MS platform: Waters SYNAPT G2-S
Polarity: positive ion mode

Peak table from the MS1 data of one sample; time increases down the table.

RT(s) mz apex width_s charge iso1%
55 219.175 1.1e2 5 - -
55 159.117 9.1e1 3 - -
55 170.129 2.4e2 6 - -
55 187.125 1.3e2 1 - -
55 99.978 5.6e1 4 - -
55 82.998 3.2e2 5 - -
55 171.151 9.2e1 5 - -
55 256.962 1.5e2 2 - -
55 210.113 1.4e2 3 - -
56 126.023 1.1e2 8 - -
56 759.225 1.9e2 2 - -
56 105.033 1.4e2 5 - -
57 185.129 7.3e1 3 - -
57 183.115 2.6e2 3 - -
57 157.043 2.4e2 3 - -
58 170.097 2.1e2 6 - -
58 177.128 1.4e2 2 - -
58 159.060 1.1e2 1 - -
59 450.019 2.1e2 2 - -
59 410.027 1.4e2 8 - -
59 391.556 3.6e2 1 - -
59 413.268 1.7e2 2 - -
60 256.965 1.6e2 1 - -
60 170.129 1.2e2 4 - -
60 800.112 8.9e1 3 - -
61 102.969 9.5e1 3 - -
61 112.050 8.4e1 2 - -
61 125.027 7.6e1 6 - -
61 111.092 3.3e2 1 - -
61 187.127 2.0e2 3 - -
61 219.057 1.3e2 3 - -
61 163.041 9.5e1 1 - -
61 177.130 1.5e2 2 - -
61 365.107 1.3e2 2 - -
61 219.175 8.8e1 2 - -
61 816.099 1.0e2 5 - -
61 132.102 9.3e1 5 - -
62 199.182 1.4e2 1 - -
62 159.060 9.2e1 2 - -
62 768.121 2.1e2 2 - -
